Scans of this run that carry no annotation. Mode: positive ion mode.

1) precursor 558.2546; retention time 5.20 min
{125.0602, 172} {133.0893, 166} {133.9654, 190} {175.0107, 162} {175.1260, 192} {186.1262, 134} {239.2112, 118} {244.1622, 130} {251.9841, 112} {258.1425, 292} {314.3381, 128} {323.1041, 158} {338.2306, 148} {354.2591, 130} {358.8196, 176} {397.1020, 142} {399.0711, 126} {403.9563, 160} {414.1908, 118} {415.2014, 160} {417.2167, 328} {418.2036, 186} {474.2560, 128} {479.1805, 146} {500.2367, 124} {501.2398, 166} {501.2724, 194} {558.2584, 1000}.

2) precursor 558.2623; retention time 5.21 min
{115.9568, 85} {132.0866, 176} {174.0674, 88} {174.1304, 260} {195.0844, 152} {203.0223, 93} {218.1188, 198} {241.0648, 99} {256.1387, 89} {258.1236, 113} {270.9153, 146} {336.1638, 92} {350.3912, 131} {353.6685, 130} {355.1876, 78} {366.1370, 95} {417.2231, 466} {418.2336, 85} {421.1995, 107} {441.1325, 107} {445.0074, 85} {451.7418, 114} {461.2281, 102} {473.3323, 78} {499.1764, 78} {499.2046, 100} {501.2141, 79} {558.2585, 1000}.

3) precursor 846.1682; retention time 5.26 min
{200.0027, 28} {209.1063, 50} {214.1618, 42} {225.1463, 113} {226.1542, 33} {227.1618, 30} {246.9320, 37} {261.8701, 39} {346.8006, 35} {425.1314, 22} {430.9659, 48} {434.9375, 32} {531.2999, 43} {598.7838, 30} {604.0939, 38} {610.0496, 28} {622.0306, 26} {644.0134, 1000} {645.0234, 217} {653.0367, 49} {657.3688, 48} {658.2657, 26} {663.0222, 34} {715.9518, 22} {730.9666, 45} {739.9936, 33} {755.0859, 34} {792.0042, 24}.

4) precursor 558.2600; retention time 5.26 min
{128.0629, 198} {142.0732, 147} {171.1032, 156} {172.1145, 207} {174.1251, 200} {175.1330, 205} {214.0993, 143} {214.1640, 156} {223.1253, 139} {258.1426, 153} {270.1613, 168} {288.8980, 145} {294.1189, 136} {307.9921, 151} {315.1112, 192} {337.0753, 252} {341.0030, 171} {370.2076, 136} {415.0098, 143} {417.2205, 281} {418.2282, 151} {440.8877, 136} {455.2472, 151} {474.2475, 245} {499.2261, 1000} {500.2142, 147} {501.2413, 955} {502.2386, 181}.

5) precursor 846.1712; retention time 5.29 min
{147.0370, 146} {163.0510, 104} {172.1175, 209} {218.1189, 142} {230.0550, 114} {255.1740, 104} {259.1297, 110} {267.0545, 223} {284.9019, 196} {312.8191, 114} {355.0866, 227} {422.1052, 104} {453.1903, 121} {456.6886, 175} {478.2648, 128} {515.9850, 150} {537.0608, 151} {539.2752, 104} {551.9108, 243} {558.9808, 104} {570.9376, 99} {583.0329, 103} {610.9207, 135} {622.0561, 115} {636.9566, 106} {643.3464, 162} {644.0103, 1000} {678.7708, 119}.

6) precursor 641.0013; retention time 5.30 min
{174.1263, 114} {237.0530, 132} {295.1499, 121} {392.0271, 93} {392.7420, 101} {395.1687, 201} {409.1709, 119} {439.7792, 98} {457.8976, 113} {466.8951, 93} {474.2275, 172} {474.9398, 137} {477.9936, 85} {486.8789, 121} {502.8047, 137} {513.7465, 100} {531.7891, 105} {557.9628, 87} {558.1367, 111} {559.0579, 98} {567.0291, 126} {582.0073, 239} {601.9597, 114} {602.0264, 1000} {602.1042, 168} {603.0327, 263} {622.0643, 211} {639.2501, 101}.

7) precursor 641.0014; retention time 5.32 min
{268.9885, 141} {307.1956, 180} {323.0944, 171} {324.0583, 168} {335.2646, 212} {381.0866, 180} {386.8404, 173} {394.8493, 173} {479.0785, 182} {481.1248, 147} {483.7309, 141} {531.1159, 235} {539.9470, 200} {540.0107, 207} {540.1178, 141} {542.2607, 159} {549.0052, 159} {557.8651, 161} {563.0680, 164} {579.0729, 154} {601.8996, 164} {602.0219, 1000} {602.9783, 161} {603.0425, 161} {622.0258, 175} {623.3256, 214} {637.9656, 145} {638.3157, 198}.

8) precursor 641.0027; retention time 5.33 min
{193.0483, 483} {203.0221, 282} {213.0185, 320} {220.0372, 204} {273.0362, 292} {279.1362, 235} {306.0520, 219} {322.8832, 219} {335.2566, 448} {336.2575, 351} {355.1477, 201} {393.1890, 235} {409.2271, 232} {426.2293, 213} {443.0928, 213} {445.1965, 379} {498.7341, 248} {539.9832, 270} {557.2408, 219} {565.2804, 266} {580.2896, 223} {582.0262, 423} {602.0252, 1000} {603.0320, 342} {617.9511, 238} {622.0242, 276} {623.3455, 216} {631.0090, 292}.

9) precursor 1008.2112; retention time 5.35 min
{129.0733, 115} {208.8295, 60} {247.1640, 87} {262.7961, 72} {276.8354, 92} {352.8867, 101} {353.2194, 55} {402.9177, 54} {409.1730, 115} {410.1768, 56} {517.2418, 70} {517.6096, 92} {525.1604, 97} {576.2908, 74} {601.6196, 78} {622.0216, 1000} {622.0872, 68} {623.0179, 54} {623.1984, 55} {623.9674, 64} {703.0313, 62} {705.9917, 78} {713.9825, 71} {724.9725, 61} {734.9385, 95} {736.9821, 83} {842.3320, 87} {914.9828, 57}.

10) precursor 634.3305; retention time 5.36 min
{147.1411, 29} {191.0348, 30} {234.1312, 42} {236.1473, 52} {250.1644, 92} {251.1328, 35} {270.1403, 36} {286.1024, 90} {287.0950, 33} {294.1541, 34} {306.1909, 30} {310.1762, 62} {326.1797, 45} {329.1766, 27} {344.1425, 1000} {344.2295, 27} {345.1407, 196} {346.1389, 254} {347.1442, 79} {390.2174, 27} {452.2574, 46} {476.2420, 31} {504.2864, 38} {522.3062, 62} {523.3053, 38} {562.3372, 38} {598.3402, 43} {634.3334, 118}.

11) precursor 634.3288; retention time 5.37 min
{121.0672, 38} {133.0074, 22} {133.0966, 25} {191.0775, 21} {213.1304, 23} {214.9238, 23} {234.1239, 41} {236.1446, 118} {250.1608, 40} {252.1422, 29} {277.2116, 22} {286.1013, 66} {290.0249, 22} {292.1744, 27} {293.1654, 21} {310.1841, 59} {311.1964, 27} {326.1792, 43} {327.1782, 26} {329.1297, 26} {344.1434, 1000} {345.1479, 171} {346.1389, 358} {452.2656, 55} {504.2924, 64} {522.3045, 108} {523.3029, 34} {553.3318, 22}.

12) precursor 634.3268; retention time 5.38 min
{123.0847, 52} {167.8129, 58} {224.1391, 51} {234.1259, 179} {235.1319, 107} {236.1462, 200} {237.1461, 72} {272.0521, 66} {286.1466, 50} {289.1499, 70} {292.1702, 76} {310.1736, 122} {326.1717, 137} {344.1402, 1000} {345.1478, 185} {346.1418, 413} {347.1413, 80} {369.1894, 51} {437.1880, 61} {448.9377, 62} {452.2515, 176} {504.2739, 70} {505.2804, 58} {512.2938, 54} {522.3037, 112} {558.2689, 71} {570.3206, 56} {634.3262, 52}.

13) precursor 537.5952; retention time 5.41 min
{98.9740, 919} {119.0915, 1000} {125.0837, 347} {161.0969, 333} {169.0570, 392} {171.1472, 464} {176.1322, 387} {191.0379, 374} {214.1321, 514} {215.1566, 396} {216.1793, 338} {219.1497, 455} {220.1490, 342} {236.1527, 532} {247.1425, 968} {250.9218, 401} {290.1486, 617} {302.1558, 504} {316.1641, 342} {319.0906, 491} {327.1430, 423} {348.9997, 446} {374.1798, 383} {394.0246, 419} {416.2115, 532} {428.0605, 333} {437.2186, 369} {478.7088, 383}.

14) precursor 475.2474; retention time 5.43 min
{134.0977, 153} {173.0792, 112} {185.1302, 144} {209.1055, 102} {218.0869, 189} {235.0610, 106} {244.0971, 553} {252.1614, 127} {263.1332, 144} {295.1184, 111} {304.1785, 118} {311.9352, 111} {312.1988, 127} {324.1646, 105} {325.1962, 1000} {325.6963, 431} {331.1940, 256} {349.1248, 143} {354.1716, 137} {416.2139, 140} {417.2181, 255} {418.7013, 118} {432.7409, 137} {433.7381, 111} {446.7332, 539} {447.7441, 124} {461.7534, 144} {475.2415, 181}.

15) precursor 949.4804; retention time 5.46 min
{131.0708, 96} {329.1686, 93} {329.1942, 112} {365.9618, 98} {417.2164, 308} {419.2147, 100} {421.3422, 113} {475.2397, 116} {599.5765, 91} {757.0577, 85} {826.4131, 115} {831.4207, 197} {862.4441, 208} {863.4391, 126} {864.4542, 86} {864.8746, 91} {890.4186, 147} {890.4825, 100} {891.4582, 236} {893.4659, 84} {912.0444, 90} {920.3849, 102} {921.4870, 574} {921.5629, 126} {922.4882, 460} {923.5059, 184} {947.4503, 214} {949.4767, 1000}.

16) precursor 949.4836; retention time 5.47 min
{174.1279, 187} {251.8966, 101} {292.8386, 98} {311.1218, 137} {315.1136, 108} {331.0777, 103} {339.1772, 103} {417.2128, 441} {418.2282, 122} {439.1845, 113} {475.2444, 177} {477.2631, 144} {588.3243, 107} {590.9205, 119} {650.1235, 101} {686.9786, 138} {831.3982, 132} {832.3911, 104} {833.4156, 111} {862.3961, 105} {883.3362, 153} {891.4356, 211} {920.5145, 114} {921.4787, 924} {922.4835, 385} {923.4933, 213} {947.4706, 141} {949.4843, 1000}.

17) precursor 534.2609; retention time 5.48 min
{161.0818, 125} {174.1301, 231} {184.0535, 148} {200.1068, 100} {207.1282, 107} {215.9061, 126} {219.1484, 125} {234.1447, 123} {248.1178, 142} {258.1607, 99} {268.8040, 103} {274.8266, 77} {276.8092, 103} {284.0890, 96} {290.8736, 85} {311.1184, 107} {341.2354, 96} {359.2457, 130} {391.1938, 100} {417.2129, 657} {418.2213, 297} {419.2202, 79} {434.2192, 100} {437.1967, 111} {474.2679, 100} {477.2505, 79} {501.5640, 101} {534.2567, 1000}.

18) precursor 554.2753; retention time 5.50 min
{160.0168, 126} {188.0968, 117} {188.1242, 66} {223.0556, 105} {246.9540, 123} {255.0041, 49} {279.8783, 174} {288.1937, 84} {291.9104, 88} {303.1513, 85} {319.1665, 157} {323.2184, 117} {332.2264, 99} {333.1541, 98} {350.9420, 113} {398.2830, 119} {410.1052, 108} {416.1937, 99} {422.9894, 73} {432.2087, 78} {444.7321, 90} {463.2282, 96} {496.2495, 85} {526.2756, 114} {554.2748, 1000}.

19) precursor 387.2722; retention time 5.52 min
{149.0709, 73} {163.0129, 65} {175.0159, 102} {181.0399, 49} {217.0126, 41} {240.0927, 35} {253.2926, 29} {291.1721, 40} {292.0991, 37} {293.1683, 44} {299.2195, 52} {307.0619, 78} {319.8935, 42} {322.3064, 47} {332.1306, 35} {346.2987, 23} {365.1673, 31} {367.1960, 40} {385.2281, 45} {387.2698, 1000}.

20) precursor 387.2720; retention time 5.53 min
{231.1606, 57} {243.2060, 51} {247.1727, 55} {251.2018, 69} {261.8270, 52} {270.1542, 47} {283.9514, 61} {287.1843, 76} {303.1214, 52} {327.1505, 57} {329.1175, 63} {331.2231, 45} {365.0345, 102} {368.1804, 57} {387.2699, 1000}.

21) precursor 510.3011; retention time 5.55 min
{220.1084, 63} {223.1356, 51} {235.1393, 69} {236.1451, 63} {247.1427, 39} {263.1763, 50} {276.1284, 41} {285.1539, 53} {299.1886, 55} {314.2010, 39} {327.1622, 40} {380.2149, 53} {392.1859, 59} {401.9552, 47} {407.2193, 84} {408.2278, 88} {425.2363, 94} {426.2398, 71} {433.7956, 39} {440.2541, 277} {440.4085, 41} {441.2640, 196} {445.1646, 48} {495.2778, 336} {496.2367, 46} {496.2763, 119} {497.2777, 71} {510.2987, 1000}.

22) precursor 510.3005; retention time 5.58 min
{221.1208, 83} {235.1351, 254} {236.1511, 61} {245.0862, 77} {245.1950, 74} {249.0169, 67} {251.1687, 100} {262.8547, 43} {272.1440, 49} {285.1530, 43} {307.2281, 66} {332.8193, 99} {379.2409, 44} {406.2727, 82} {407.2304, 134} {408.2263, 67} {425.2331, 64} {427.3604, 64} {440.1928, 53} {440.2580, 438} {441.2716, 87} {454.8230, 52} {494.0262, 43} {495.2893, 167} {496.2682, 87} {497.2742, 54} {498.2848, 46} {510.3000, 1000}.

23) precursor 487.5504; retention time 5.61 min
{105.0315, 551} {105.0705, 454} {149.0620, 559} {160.9898, 564} {179.0026, 353} {179.0937, 256} {195.0419, 206} {197.0112, 219} {215.0244, 368} {249.0421, 1000} {249.0690, 308} {251.9134, 209} {267.0511, 326} {267.0739, 259} {268.9425, 212} {273.0705, 303} {285.0650, 329} {309.1558, 227} {334.0900, 321} {371.0721, 459} {373.0802, 373} {373.9539, 230} {391.0847, 574} {392.0879, 230} {415.7880, 214} {445.2785, 399} {460.3564, 214} {487.5471, 608}.

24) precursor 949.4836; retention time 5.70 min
{329.1962, 117} {336.1574, 131} {347.1988, 137} {390.2639, 115} {396.9378, 137} {415.0400, 115} {476.2515, 389} {476.3547, 119} {515.1645, 160} {532.2405, 148} {574.1865, 121} {599.5203, 127} {630.3074, 150} {668.1804, 170} {700.3653, 139} {758.5966, 129} {765.0336, 133} {833.4343, 115} {887.3348, 146} {890.4406, 160} {893.4832, 158} {912.6133, 141} {921.4319, 123} {921.5032, 535} {922.4836, 1000} {923.5061, 607} {924.5274, 229} {949.4772, 330}.

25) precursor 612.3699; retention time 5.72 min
{105.0694, 30} {187.1254, 33} {197.0814, 27} {248.1380, 30} {264.1545, 30} {326.1731, 41} {386.2537, 32} {420.2353, 42} {434.2389, 37} {440.2596, 31} {454.2656, 41} {468.2923, 96} {469.2612, 51} {474.2097, 35} {475.2667, 50} {484.2833, 120} {485.2866, 68} {486.2625, 30} {524.3115, 164} {525.3260, 71} {526.3081, 28} {538.3326, 170} {539.3169, 85} {540.3375, 40} {554.3257, 1000} {555.3331, 285} {556.3409, 81} {556.4079, 31}.

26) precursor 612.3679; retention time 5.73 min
{215.1290, 48} {335.1538, 47} {351.1342, 50} {362.2016, 54} {379.1989, 50} {387.0608, 57} {391.4457, 54} {432.7306, 75} {437.2334, 42} {443.1160, 81} {446.7211, 48} {454.2711, 62} {468.2902, 94} {484.2943, 82} {485.2931, 45} {499.1462, 44} {508.2878, 51} {509.2977, 57} {524.3179, 250} {525.3229, 66} {538.3299, 390} {539.3128, 114} {539.3406, 138} {540.3022, 72} {554.3239, 1000} {555.3275, 325} {556.3440, 102} {569.3524, 44}.

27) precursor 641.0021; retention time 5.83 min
{155.0707, 129} {209.1162, 135} {255.0817, 138} {267.0763, 112} {284.0455, 146} {308.7542, 116} {314.2044, 155} {314.6736, 144} {319.9929, 178} {328.9476, 95} {331.2288, 123} {337.2490, 100} {395.1149, 116} {410.1399, 135} {433.2283, 99} {444.1389, 99} {471.1797, 123} {489.1923, 100} {506.3577, 112} {540.0024, 131} {556.2870, 159} {564.2849, 114} {584.3250, 93} {602.0237, 1000} {614.3948, 106} {622.0303, 127} {623.2590, 148} {639.3516, 151}.

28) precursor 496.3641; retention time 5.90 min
{126.0830, 124} {127.0249, 127} {133.0665, 141} {136.1229, 151} {155.0136, 230} {181.0628, 136} {182.1529, 127} {219.1313, 111} {219.1526, 103} {221.2303, 133} {229.0689, 143} {235.9391, 105} {236.1482, 1000} {236.1800, 136} {237.1587, 147} {239.1225, 138} {244.1008, 96} {264.0110, 152} {275.0108, 103} {292.1209, 122} {300.9700, 125} {308.1671, 102} {313.2747, 348} {314.2817, 541} {322.1646, 160} {326.2670, 166} {381.1176, 91} {496.3630, 320}.

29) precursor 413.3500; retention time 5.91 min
{106.0710, 91} {116.0727, 147} {119.0884, 265} {133.0727, 73} {158.0980, 342} {175.1225, 344} {184.0272, 77} {187.1479, 157} {189.1351, 82} {197.0865, 149} {213.8991, 73} {257.2592, 93} {265.9474, 89} {272.0199, 102} {274.1038, 78} {301.1410, 70} {331.2257, 110} {333.9536, 94} {340.1650, 62} {351.1142, 78} {352.0795, 97} {354.3072, 197} {355.2635, 59} {355.3227, 227} {377.7121, 125} {396.3235, 367} {397.3258, 101} {413.3545, 1000}.

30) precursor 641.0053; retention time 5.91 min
{152.0746, 311} {163.1160, 240} {186.0790, 295} {227.1299, 409} {231.1655, 744} {307.2054, 256} {325.2140, 248} {352.8810, 248} {382.2308, 382} {427.1306, 303} {445.9065, 260} {463.3064, 299} {465.1194, 362} {479.1570, 256} {504.3399, 327} {510.1469, 319} {518.0131, 299} {524.1719, 276} {528.3304, 287} {531.7449, 220} {540.0034, 303} {543.1774, 327} {582.6490, 256} {602.0274, 1000} {603.0366, 406} {623.0289, 319} {638.4173, 295} {639.4242, 256}.

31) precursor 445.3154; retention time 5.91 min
{98.9761, 85} {148.1214, 91} {163.0136, 61} {173.0996, 91} {179.1405, 74} {182.1972, 109} {211.8536, 108} {241.1168, 112} {254.1091, 42} {340.1480, 68} {357.2056, 56} {358.1962, 60} {381.9844, 55} {402.7480, 65} {419.1808, 54} {421.1331, 83} {445.3110, 1000}.

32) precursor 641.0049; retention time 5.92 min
{168.0838, 221} {275.1194, 255} {283.1651, 343} {303.1564, 255} {340.2985, 240} {351.1298, 230} {374.1762, 321} {378.9720, 193} {426.7750, 212} {426.8521, 252} {428.2426, 218} {441.2647, 212} {521.3478, 221} {545.2504, 308} {545.3088, 193} {553.0045, 212} {556.3082, 234} {584.0341, 274} {594.0771, 187} {595.0090, 196} {595.1049, 243} {597.2605, 184} {599.0880, 184} {602.0291, 1000} {602.2680, 293} {603.0238, 187} {622.0437, 224} {622.5934, 255}.

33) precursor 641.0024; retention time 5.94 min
{123.0820, 361} {171.0390, 229} {185.1168, 287} {195.9538, 219} {238.1860, 439} {307.1091, 258} {315.0541, 210} {321.1825, 264} {339.3008, 297} {355.0201, 252} {385.0547, 261} {417.2345, 229} {459.2612, 210} {465.6568, 300} {473.1686, 226} {519.0717, 203} {528.3184, 245} {530.2804, 306} {543.1738, 235} {557.2495, 226} {561.0178, 213} {568.2217, 206} {580.2465, 319} {602.0233, 1000} {606.2719, 206} {618.9624, 223} {639.1875, 197} {641.0036, 465}.

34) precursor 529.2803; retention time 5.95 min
{174.1535, 102} {177.0545, 71} {179.1087, 94} {185.1139, 99} {190.0591, 110} {203.0324, 98} {244.0927, 103} {298.1038, 102} {303.0973, 79} {342.2292, 142} {359.2420, 69} {363.1355, 73} {376.1818, 81} {389.2388, 87} {390.8005, 102} {425.2742, 281} {426.2694, 311} {441.2612, 974} {442.2676, 397} {443.2714, 81} {447.2429, 71} {457.2749, 91} {458.2550, 156} {466.3041, 90} {467.0284, 92} {501.2857, 99} {502.2730, 130} {529.2797, 1000}.

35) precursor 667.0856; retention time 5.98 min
{125.1316, 27} {130.0724, 25} {188.0968, 22} {269.1495, 23} {272.1763, 23} {290.9224, 27} {320.1278, 30} {324.1681, 20} {331.8795, 23} {348.1476, 24} {359.2465, 22} {393.9704, 29} {394.7688, 20} {396.1361, 23} {425.0600, 20} {453.0307, 26} {455.9748, 32} {459.2415, 22} {478.0094, 29} {478.9998, 32} {480.3718, 23} {483.1423, 32} {540.0054, 108} {622.0272, 1000} {622.1445, 29} {623.0394, 174} {624.0338, 23} {653.4664, 21}.

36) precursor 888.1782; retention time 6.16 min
{107.9697, 148} {155.0325, 90} {201.1474, 120} {254.9032, 146} {267.1552, 1000} {267.2298, 108} {268.1610, 123} {280.1715, 90} {318.2007, 170} {355.1898, 114} {357.2607, 87} {387.1337, 92} {435.0564, 90} {492.3765, 96} {500.6077, 86} {543.9201, 114} {547.8059, 140} {548.1122, 97} {556.0076, 99} {563.4976, 121} {614.2421, 106} {636.4196, 95} {644.0075, 282} {645.0029, 87} {697.8162, 103} {774.0767, 102} {849.1680, 96} {852.3788, 99}.

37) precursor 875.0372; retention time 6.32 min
{185.0909, 207} {209.1234, 191} {215.1402, 199} {296.1989, 268} {300.1582, 685} {313.1941, 248} {365.1335, 488} {381.2432, 549} {409.8297, 203} {413.2458, 599} {435.1681, 209} {438.2755, 171} {473.2100, 163} {512.3077, 1000} {513.3065, 213} {534.3347, 199} {540.3180, 211} {612.4054, 325} {613.4284, 173} {625.3773, 309} {640.3889, 256} {641.3746, 252} {726.4333, 167} {824.4822, 209} {824.5285, 217} {839.5281, 317} {840.5442, 167} {873.4674, 179}.

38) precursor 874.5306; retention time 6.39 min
{282.1478, 220} {296.2033, 364} {300.1624, 159} {327.2143, 141} {381.2508, 184} {413.2365, 1000} {414.2481, 269} {415.1991, 146} {474.3282, 141} {498.2923, 963} {499.2954, 135} {504.3039, 131} {509.2962, 245} {512.3389, 183} {524.3290, 191} {608.3857, 205} {609.3687, 175} {612.4041, 739} {626.3521, 263} {699.4891, 144} {725.4174, 845} {726.4084, 202} {767.0728, 138} {824.4777, 362} {825.4737, 170} {839.4517, 155} {839.5350, 208} {840.5252, 316}.

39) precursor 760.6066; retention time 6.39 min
{112.1114, 151} {144.1044, 271} {159.1021, 176} {164.0093, 218} {169.1042, 138} {177.1171, 161} {184.0771, 858} {212.0947, 178} {214.8801, 130} {217.9211, 132} {236.1547, 235} {269.0699, 178} {295.0140, 195} {311.9596, 180} {312.0980, 149} {316.9153, 147} {330.9999, 126} {377.1824, 197} {377.3216, 174} {392.1024, 182} {414.2733, 164} {471.2381, 208} {480.3634, 298} {498.3799, 1000} {499.4097, 162} {609.2521, 132} {758.6013, 153} {760.6093, 898}.

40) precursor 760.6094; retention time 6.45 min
{139.0635, 94} {184.0769, 566} {185.0387, 82} {225.1138, 100} {236.1509, 369} {250.7936, 79} {261.2154, 78} {291.2221, 78} {301.1511, 115} {327.1942, 83} {341.0971, 81} {347.1538, 78} {419.3823, 81} {436.3701, 82} {449.2160, 109} {479.2673, 92} {480.3808, 258} {498.3771, 532} {499.3781, 171} {559.0010, 84} {638.8171, 127} {671.4642, 122} {671.5477, 78} {672.5153, 210} {720.0184, 88} {758.3279, 144} {758.6034, 185} {760.6078, 1000}.

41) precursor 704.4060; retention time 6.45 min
{134.0489, 249} {145.1006, 298} {157.0992, 213} {171.1180, 279} {184.0743, 279} {185.1340, 173} {187.1102, 171} {191.1066, 188} {200.0649, 345} {260.0760, 1000} {268.1940, 200} {278.0944, 593} {290.9255, 235} {298.2815, 158} {370.1188, 190} {376.2852, 160} {378.3868, 153} {383.2334, 164} {393.3161, 151} {535.2313, 158} {549.0977, 162} {620.6618, 203} {635.3651, 183} {644.0112, 292} {670.3948, 333} {671.3924, 156} {688.4045, 232} {689.4391, 192}.

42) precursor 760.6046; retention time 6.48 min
{101.0601, 117} {170.9097, 111} {184.0745, 824} {185.0806, 102} {186.0785, 125} {209.1679, 96} {232.8982, 88} {236.1534, 302} {328.1204, 106} {350.2747, 172} {375.1549, 135} {380.2389, 124} {392.0681, 171} {402.1475, 89} {407.2833, 107} {466.2318, 100} {480.3736, 102} {498.3870, 938} {499.4073, 222} {526.0192, 98} {561.2806, 91} {644.0015, 88} {671.5286, 221} {674.9536, 119} {684.5411, 126} {757.5295, 92} {758.5847, 254} {760.6117, 1000}.

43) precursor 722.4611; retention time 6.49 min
{147.1126, 130} {177.1683, 111} {184.0752, 1000} {185.0658, 100} {186.0754, 141} {210.0904, 144} {230.1410, 158} {240.1014, 155} {255.1250, 146} {284.1622, 143} {301.9288, 127} {320.8624, 130} {335.1222, 107} {353.1982, 100} {367.2094, 103} {368.1469, 108} {375.2996, 110} {382.0062, 144} {388.8408, 102} {428.0710, 116} {435.1269, 111} {451.8495, 140} {482.1432, 230} {510.2719, 133} {641.3483, 125} {652.3635, 144} {655.3193, 113} {674.4457, 166}.

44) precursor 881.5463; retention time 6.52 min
{215.1425, 216} {296.2167, 268} {300.1556, 426} {381.2489, 308} {412.2778, 237} {413.1877, 247} {413.2452, 493} {414.2390, 250} {509.2899, 241} {512.3068, 1000} {513.3195, 505} {523.3237, 457} {608.3598, 181} {610.1001, 202} {612.4193, 761} {626.4194, 191} {627.4153, 191} {697.4816, 250} {712.2714, 210} {727.4568, 189} {737.4437, 281} {739.4268, 773} {754.9265, 198} {838.5006, 299} {838.5298, 285} {839.5284, 562} {840.5244, 229} {879.4977, 264}.

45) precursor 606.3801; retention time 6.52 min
{159.9862, 74} {171.0932, 53} {172.1270, 87} {186.0954, 75} {196.1212, 54} {200.1071, 217} {209.0456, 89} {215.1438, 164} {225.1732, 111} {229.1589, 69} {230.1932, 171} {251.1440, 111} {256.1222, 118} {256.1700, 1000} {257.1832, 243} {258.1816, 62} {279.0772, 81} {282.1953, 78} {294.1238, 75} {313.1901, 72} {332.1991, 94} {353.2107, 106} {378.9404, 62} {519.3161, 77} {534.2845, 56} {542.3679, 56} {571.3788, 66} {588.3615, 75}.

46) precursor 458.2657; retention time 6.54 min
{139.0716, 159} {174.9749, 150} {184.0804, 191} {189.0451, 193} {198.8854, 177} {202.1151, 189} {232.0948, 128} {267.1196, 159} {273.1354, 110} {280.1532, 152} {300.2331, 122} {306.2064, 110} {329.0937, 110} {330.0663, 100} {330.2613, 93} {334.9793, 69} {335.0396, 77} {378.8059, 73} {379.0872, 140} {453.4250, 57} {455.2420, 470} {456.2370, 264} {458.2685, 1000}.

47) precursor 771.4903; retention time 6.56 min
{124.1007, 79} {152.8919, 62} {173.0132, 92} {175.1340, 64} {184.0756, 108} {223.0644, 71} {249.1317, 137} {265.2114, 61} {279.1958, 62} {317.2616, 60} {323.7082, 104} {333.1447, 78} {375.0358, 73} {437.2102, 120} {476.3109, 61} {529.1857, 89} {548.2473, 82} {552.9495, 70} {640.9496, 61} {657.3321, 93} {697.9379, 90} {699.2588, 64} {715.9714, 82} {750.2946, 81} {752.5293, 64} {769.4169, 62} {769.5987, 82} {771.4838, 1000}.

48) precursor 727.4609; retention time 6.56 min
{121.0976, 80} {174.9689, 55} {184.0737, 127} {192.9411, 57} {203.0630, 64} {230.0997, 56} {233.1215, 66} {242.2865, 71} {278.0861, 88} {292.2536, 102} {318.0950, 52} {344.2264, 51} {349.1892, 66} {367.0906, 54} {390.1790, 44} {426.0982, 66} {433.2907, 50} {434.3075, 48} {446.6657, 44} {467.3822, 106} {509.8734, 43} {519.2883, 50} {526.2612, 91} {564.5143, 55} {605.3102, 66} {710.4079, 43} {719.2158, 69} {727.4648, 1000}.

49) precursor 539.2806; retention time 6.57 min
{102.9838, 140} {121.0670, 148} {133.1078, 124} {139.0893, 109} {147.1192, 105} {148.9898, 102} {165.0918, 1000} {178.0984, 164} {183.1030, 515} {184.1065, 148} {220.9702, 156} {225.1101, 713} {227.0960, 121} {227.1286, 108} {244.1291, 140} {252.1374, 116} {285.1288, 114} {305.0929, 99} {309.0454, 112} {335.2743, 127} {424.3170, 98} {426.9540, 127} {428.1524, 131} {437.1017, 109} {455.2945, 178} {477.2529, 135} {499.9841, 103} {539.2754, 112}.

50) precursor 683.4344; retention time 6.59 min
{107.0865, 89} {115.1168, 90} {139.0774, 109} {227.1216, 71} {277.2188, 39} {287.1473, 53} {307.1529, 70} {312.8333, 95} {347.1367, 68} {355.1648, 57} {392.9364, 73} {394.6920, 54} {395.2913, 62} {426.1796, 82} {436.7454, 82} {440.3956, 44} {451.2171, 57} {476.2487, 40} {495.3889, 70} {547.1783, 38} {566.9333, 52} {570.2396, 46} {621.3469, 37} {636.2104, 55} {639.2554, 62} {681.3437, 48} {681.5942, 44} {683.4374, 1000}.

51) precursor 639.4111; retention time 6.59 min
{150.0630, 42} {179.0871, 62} {181.1204, 36} {195.1064, 37} {214.1059, 52} {239.2351, 41} {248.2183, 37} {287.1583, 40} {288.9941, 60} {331.9573, 48} {407.0917, 37} {428.2391, 46} {435.9777, 48} {448.8881, 42} {453.3569, 63} {461.8788, 29} {476.2482, 30} {478.2685, 35} {496.3803, 29} {520.0008, 32} {540.3022, 29} {554.2944, 52} {602.0147, 41} {602.0587, 38} {633.3993, 42} {636.3928, 38} {637.2573, 43} {639.4073, 1000}.

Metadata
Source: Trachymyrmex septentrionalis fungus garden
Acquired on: maXis
Latitude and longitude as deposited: 34.68 N, 78.60 W
Material: fungus garden
Method: reverse phase C18, ESI positive, maXis Q-TOF
Extract: dichloromethane-methanol 2:1
Dataset: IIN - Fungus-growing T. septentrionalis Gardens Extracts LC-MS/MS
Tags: Trachymyrmex septentrionalis, Fungus-growing ants
